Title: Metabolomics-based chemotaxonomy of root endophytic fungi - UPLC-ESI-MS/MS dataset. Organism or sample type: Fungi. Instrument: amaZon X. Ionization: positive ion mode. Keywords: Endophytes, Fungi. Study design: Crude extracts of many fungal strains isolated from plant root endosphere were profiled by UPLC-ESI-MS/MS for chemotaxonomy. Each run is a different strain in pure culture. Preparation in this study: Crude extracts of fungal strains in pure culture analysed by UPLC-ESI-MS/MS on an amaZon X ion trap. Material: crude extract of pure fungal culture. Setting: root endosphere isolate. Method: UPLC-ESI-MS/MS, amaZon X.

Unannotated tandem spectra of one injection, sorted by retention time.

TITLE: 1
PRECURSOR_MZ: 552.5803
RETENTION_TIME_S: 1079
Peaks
* 186.022,17
* 196.951,6
* 204.991,5
* 213.076,16
* 214.020,7
* 214.978,7
* 217.057,13
* 229.025,89
* 230.068,23
* 231.175,6
* 239.078,5
* 241.053,20
* 242.043,12
* 243.092,6
* 247.107,9
* 255.109,5
* 256.046,98
* 257.035,100
* 258.086,18
* 259.040,6
* 274.132,7
* 296.305,7
* 312.073,7
* 438.224,6
* 480.233,7
* 491.356,6
* 492.381,5
* 493.487,7
* 494.343,14
* 495.272,7
* 522.326,6
* 533.232,7
* 534.313,10
* 536.244,7
* 542.682,7
* 550.409,5
//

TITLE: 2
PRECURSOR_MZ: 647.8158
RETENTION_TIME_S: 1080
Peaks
* 234.994,8
* 291.084,13
* 329.104,13
* 330.151,6
* 336.048,4
* 347.164,16
* 385.189,25
* 386.197,9
* 423.236,4
* 441.271,100
* 442.252,20
* 479.261,4
* 535.197,8
* 591.317,42
* 592.323,14
//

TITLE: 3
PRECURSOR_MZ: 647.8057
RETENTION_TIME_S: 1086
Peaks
* 235.004,13
* 291.011,8
* 311.102,5
* 329.189,13
* 330.137,6
* 347.102,12
* 348.140,5
* 385.197,35
* 386.162,12
* 403.232,4
* 441.243,100
* 442.251,26
* 449.138,5
* 463.275,5
* 479.247,5
* 535.265,9
* 591.352,50
* 592.303,9
* 593.325,6
* 640.329,5
//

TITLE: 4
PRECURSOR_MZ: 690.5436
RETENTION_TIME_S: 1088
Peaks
* 218.052,6
* 232.061,18
* 249.986,7
* 336.137,52
* 350.136,100
* 351.244,10
* 352.053,4
* 354.048,6
* 364.092,6
* 368.075,9
* 396.109,5
* 409.272,5
* 463.292,37
* 464.243,11
* 477.275,10
* 481.163,8
* 495.266,4
* 549.340,4
* 549.510,5
* 563.237,71
* 564.292,26
* 577.261,88
* 578.146,11
* 579.352,5
* 643.462,6
* 644.403,5
* 646.284,7
* 667.495,4
* 668.346,8
* 668.995,4
* 670.560,13
* 671.059,5
* 671.350,7
* 673.303,8
* 688.340,7
//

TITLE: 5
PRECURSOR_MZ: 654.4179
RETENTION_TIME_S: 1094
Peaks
* 196.106,98
* 197.080,9
* 210.138,100
* 211.078,8
* 214.144,52
* 228.098,32
* 229.154,6
* 261.085,7
* 314.103,9
* 359.119,11
* 373.334,7
* 420.379,5
* 427.203,18
* 427.963,5
* 441.270,23
* 442.319,9
* 446.529,17
* 447.389,32
* 475.709,7
* 512.836,7
* 513.710,7
* 527.224,55
* 528.334,6
* 541.270,30
* 542.219,15
* 572.399,6
* 604.460,5
* 606.687,5
* 618.228,10
* 624.305,6
* 626.135,8
* 626.388,19
* 633.027,5
* 637.479,17
* 640.391,6
* 641.366,11
//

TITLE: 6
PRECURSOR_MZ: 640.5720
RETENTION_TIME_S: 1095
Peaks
* 196.082,100
* 197.081,7
* 214.115,34
* 427.150,27
* 428.279,6
* 527.245,38
* 528.205,10
* 612.346,14
* 616.319,5
* 622.305,10
//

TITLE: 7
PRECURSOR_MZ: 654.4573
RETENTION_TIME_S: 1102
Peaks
* 181.116,6
* 186.074,9
* 196.065,81
* 197.104,11
* 210.123,100
* 211.108,10
* 214.128,64
* 228.170,25
* 314.178,7
* 359.178,7
* 362.085,7
* 427.272,16
* 441.246,45
* 442.370,6
* 527.306,19
* 528.381,11
* 541.292,37
* 542.277,8
* 552.792,13
* 553.695,13
* 555.735,7
* 572.464,7
* 572.962,6
* 578.757,11
* 580.481,6
* 609.194,8
* 611.934,5
* 617.888,9
* 624.584,6
* 625.183,6
* 625.505,6
* 626.078,8
* 626.337,9
* 637.553,10
* 640.340,6
* 641.360,14
//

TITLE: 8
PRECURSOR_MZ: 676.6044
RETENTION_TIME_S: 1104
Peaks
* 218.079,12
* 219.020,5
* 232.079,11
* 236.112,5
* 333.147,5
* 336.140,100
* 337.090,15
* 338.156,4
* 350.161,45
* 351.087,12
* 354.145,11
* 355.151,6
* 368.113,8
* 449.269,13
* 450.226,4
* 463.257,34
* 464.234,9
* 481.317,5
* 549.244,40
* 550.273,16
* 563.230,82
* 564.238,30
* 565.244,6
* 577.134,5
* 598.840,5
* 630.991,6
* 652.017,5
* 652.710,4
* 654.327,9
* 655.821,5
* 656.812,6
* 663.297,5
* 668.361,9
//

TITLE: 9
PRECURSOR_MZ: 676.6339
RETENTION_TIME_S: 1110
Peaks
* 195.843,4
* 210.048,6
* 218.062,6
* 232.163,15
* 236.099,8
* 336.094,90
* 336.971,4
* 337.235,15
* 350.169,65
* 351.158,6
* 352.079,10
* 354.127,13
* 367.166,7
* 368.249,8
* 449.171,16
* 463.231,42
* 465.147,7
* 467.132,4
* 533.965,4
* 549.211,49
* 550.209,9
* 563.250,100
* 564.254,28
* 578.682,4
* 597.023,5
* 630.836,4
* 631.243,7
* 632.117,6
* 654.205,4
* 657.111,7
* 658.343,6
* 669.335,5
//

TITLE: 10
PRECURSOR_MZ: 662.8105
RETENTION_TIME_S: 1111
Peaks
* 218.069,9
* 236.036,10
* 336.132,93
* 337.105,30
* 338.271,5
* 354.185,7
* 449.237,24
* 450.237,7
* 495.242,20
* 496.199,15
* 543.334,16
* 549.258,100
* 550.219,28
* 551.200,46
* 552.274,17
* 577.928,5
* 607.252,32
* 640.349,4
* 641.266,6
* 654.336,15
//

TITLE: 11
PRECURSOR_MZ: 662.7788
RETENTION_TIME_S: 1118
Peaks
* 196.139,6
* 218.065,5
* 336.131,76
* 337.107,10
* 354.127,11
* 449.220,28
* 450.243,4
* 495.212,15
* 496.236,9
* 549.221,100
* 550.209,22
* 551.256,42
* 552.246,9
* 607.305,35
* 608.448,7
* 654.396,9
//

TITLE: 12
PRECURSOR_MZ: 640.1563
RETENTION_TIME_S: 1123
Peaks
* 186.044,6
* 196.061,34
* 214.118,24
* 215.124,6
* 427.274,15
* 428.235,7
* 527.295,17
* 528.174,4
* 558.867,6
* 612.305,7
* 621.252,100
* 622.272,26
* 623.215,7
* 629.928,7
//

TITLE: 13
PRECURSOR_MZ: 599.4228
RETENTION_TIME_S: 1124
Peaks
* 180.959,28
* 242.116,32
* 269.959,28
* 338.274,80
* 351.803,35
* 379.214,31
* 391.148,38
* 405.147,39
* 434.709,32
* 436.272,33
* 449.355,35
* 500.433,52
* 512.772,33
* 524.740,28
* 533.024,28
* 534.116,31
* 538.610,50
* 550.531,100
* 552.928,86
* 554.636,41
* 555.180,81
* 555.415,63
* 561.898,32
* 562.275,33
* 564.116,29
* 564.803,33
* 571.117,29
* 575.753,96
* 576.551,39
* 579.465,53
* 579.717,29
* 580.647,27
* 581.554,47
* 582.116,33
* 587.522,45
* 591.256,27
//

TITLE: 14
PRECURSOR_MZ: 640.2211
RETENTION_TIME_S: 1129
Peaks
* 186.028,5
* 196.131,53
* 197.044,5
* 214.102,18
* 314.105,7
* 427.213,13
* 527.271,25
* 612.406,5
* 621.272,100
* 622.263,37
* 623.246,10
//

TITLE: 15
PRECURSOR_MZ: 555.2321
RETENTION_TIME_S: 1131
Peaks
* 225.116,50
* 243.959,75
* 312.053,37
* 361.966,29
* 362.794,45
* 423.709,29
* 439.866,52
* 449.178,32
* 455.238,44
* 456.184,55
* 482.429,53
* 488.245,31
* 494.833,33
* 495.093,32
* 495.932,42
* 496.785,31
* 497.067,31
* 508.777,100
* 510.678,51
* 511.252,53
* 514.675,38
* 521.084,58
* 526.084,47
* 528.460,96
* 530.010,56
* 531.861,73
* 532.322,65
* 533.422,57
* 534.502,33
* 535.361,39
* 535.558,35
* 536.894,51
* 538.918,70
* 551.337,48
* 552.891,38
* 553.375,87
//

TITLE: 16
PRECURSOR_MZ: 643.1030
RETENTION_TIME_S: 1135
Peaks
* 196.056,76
* 197.192,100
* 214.076,61
* 216.025,22
* 305.210,33
* 316.335,26
* 400.116,26
* 427.209,30
* 428.072,20
* 445.216,27
* 462.209,20
* 465.243,24
* 511.265,27
* 523.335,23
* 527.267,21
* 527.745,22
* 528.239,41
* 542.118,45
* 542.617,32
* 550.923,22
* 552.926,34
* 554.990,29
* 561.277,23
* 579.648,20
* 584.067,23
* 595.085,38
* 595.772,23
* 596.742,20
* 597.491,23
* 599.124,33
* 615.321,30
* 623.367,26
* 624.321,24
* 625.374,64
* 626.172,35
* 641.251,31
//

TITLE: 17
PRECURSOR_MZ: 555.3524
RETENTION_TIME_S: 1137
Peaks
* 222.991,80
* 285.053,58
* 295.897,40
* 305.115,38
* 361.147,74
* 434.117,49
* 456.126,54
* 467.147,39
* 494.963,52
* 495.162,61
* 495.433,78
* 495.919,41
* 496.204,50
* 497.042,52
* 498.803,50
* 499.522,39
* 503.491,44
* 508.105,49
* 509.109,46
* 510.661,44
* 511.056,50
* 511.431,52
* 512.148,60
* 515.700,48
* 524.084,61
* 525.267,40
* 526.616,43
* 526.992,81
* 527.582,76
* 528.870,89
* 529.126,56
* 529.638,62
* 532.148,54
* 533.147,100
* 537.737,40
* 538.259,79
//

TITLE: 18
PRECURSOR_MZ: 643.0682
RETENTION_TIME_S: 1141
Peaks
* 186.187,9
* 196.072,100
* 197.098,26
* 214.147,20
* 215.197,19
* 406.147,15
* 428.132,22
* 448.522,6
* 460.804,7
* 467.116,11
* 509.366,12
* 527.245,7
* 528.251,25
* 533.960,7
* 542.707,8
* 550.743,7
* 551.888,7
* 575.150,8
* 580.102,7
* 585.528,8
* 590.147,10
* 591.428,9
* 598.182,6
* 599.083,13
* 599.269,14
* 600.215,16
* 611.178,8
* 619.794,13
* 622.740,16
* 624.303,15
* 624.805,9
* 626.306,11
* 628.553,6
* 635.398,12
* 639.817,7
* 641.226,8
//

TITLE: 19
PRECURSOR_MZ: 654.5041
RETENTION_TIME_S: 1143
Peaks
* 186.021,5
* 196.088,78
* 200.085,9
* 210.143,100
* 211.148,9
* 213.802,7
* 214.123,49
* 228.122,39
* 229.051,5
* 246.272,5
* 314.120,12
* 328.351,5
* 359.303,6
* 415.272,8
* 427.120,5
* 441.238,23
* 445.173,5
* 513.272,7
* 526.928,4
* 527.223,42
* 541.241,36
* 542.263,5
* 626.296,26
* 627.309,14
* 635.953,5
* 640.201,4
* 641.397,4
* 652.775,6
//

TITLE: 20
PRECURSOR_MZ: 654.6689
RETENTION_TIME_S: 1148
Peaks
* 196.074,81
* 197.113,13
* 200.139,13
* 210.102,100
* 211.061,8
* 214.144,38
* 216.053,7
* 228.170,21
* 328.147,7
* 329.209,6
* 427.124,9
* 427.302,8
* 441.230,30
* 442.298,14
* 443.257,11
* 444.841,7
* 499.272,7
* 527.208,32
* 528.147,6
* 541.286,33
* 542.298,11
* 626.428,8
* 628.272,5
* 636.210,5
* 637.740,5
* 642.335,4
//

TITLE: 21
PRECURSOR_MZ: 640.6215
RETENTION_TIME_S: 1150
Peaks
* 186.084,5
* 196.087,100
* 197.056,14
* 214.049,47
* 315.178,6
* 427.242,36
* 499.366,5
* 527.204,40
* 528.178,9
* 582.772,5
* 599.102,5
* 610.711,5
* 612.285,21
//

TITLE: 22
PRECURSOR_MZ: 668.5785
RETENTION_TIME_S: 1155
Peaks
* 196.122,31
* 200.167,14
* 209.773,9
* 210.072,100
* 211.048,8
* 214.131,26
* 228.081,70
* 229.160,4
* 328.004,9
* 340.991,9
* 440.678,6
* 441.105,7
* 441.409,13
* 442.116,9
* 455.183,7
* 541.248,34
* 543.209,8
* 555.161,18
* 556.256,14
* 595.271,5
* 640.331,29
* 641.288,10
* 655.337,7
//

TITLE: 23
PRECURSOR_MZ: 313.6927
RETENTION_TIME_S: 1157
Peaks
* 105.135,4
* 110.084,14
* 133.959,12
* 202.991,13
* 240.138,6
* 257.272,11
* 267.150,18
* 270.991,21
* 277.147,8
* 280.054,9
* 295.272,9
* 296.280,100
* 303.147,10
//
